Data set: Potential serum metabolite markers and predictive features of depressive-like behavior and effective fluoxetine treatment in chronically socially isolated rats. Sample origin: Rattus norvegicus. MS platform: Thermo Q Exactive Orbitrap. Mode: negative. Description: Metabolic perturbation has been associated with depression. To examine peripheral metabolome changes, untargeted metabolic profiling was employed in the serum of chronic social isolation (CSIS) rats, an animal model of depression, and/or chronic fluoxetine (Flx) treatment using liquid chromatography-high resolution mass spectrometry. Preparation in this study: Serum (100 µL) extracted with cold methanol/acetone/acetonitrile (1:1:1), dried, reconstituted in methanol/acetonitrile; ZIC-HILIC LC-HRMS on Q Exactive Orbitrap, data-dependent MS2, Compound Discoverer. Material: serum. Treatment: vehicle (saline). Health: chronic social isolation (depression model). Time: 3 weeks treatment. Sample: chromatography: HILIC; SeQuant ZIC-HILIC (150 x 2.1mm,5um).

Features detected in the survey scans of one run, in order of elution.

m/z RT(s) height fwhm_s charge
146.0259 1055 9.2e3 219 -
78.9594 1058 9.9e3 63 -
118.9054 1062 2.2e5 20 -
171.9479 1062 3.5e4 275 -
240.9111 1062 1.3e4 185 -
126.9372 1065 5.2e5 36 -
129.0570 1065 2.9e5 13 -
116.9085 1065 2.3e5 30 -
161.0942 1065 9.2e4 13 -
89.0351 1065 3.1e4 17 -
89.0112 1065 1.1e4 53 -
217.0301 1065 9.2e3 50 -
148.9712 1065 8.6e3 149 -
269.0254 1068 1.3e4 46 -
127.0044 1068 1.1e4 37 -
61.9883 1072 5.0e5 47 -
144.9245 1072 1.1e4 116 -
360.9740 1072 9.9e3 119 -
121.0057 1072 9.1e3 192 -
191.1086 1072 7.4e3 73 -
126.9372 1075 4.4e5 27 -
235.9264 1075 1.3e5 20 -
352.8535 1075 3.6e4 27 -
249.9420 1075 1.0e4 23 -
348.8587 1075 9.1e3 13 -
233.9304 1075 7.7e3 179 -
252.1023 1078 2.8e4 13 -
293.1356 1078 1.9e4 17 -
88.9887 1078 9.3e3 80 -
129.0570 1082 2.9e5 37 -
243.9681 1082 5.3e4 179 -
362.8753 1082 1.4e4 96 -
89.0344 1085 3.9e4 40 -
365.1097 1085 1.2e4 27 -
173.9634 1085 1.1e4 146 -
169.0878 1085 8.6e3 119 -
307.1510 1088 5.0e5 17 1
230.1261 1088 5.9e4 13 -
187.1096 1088 4.5e4 13 -
375.1384 1088 3.5e4 17 -
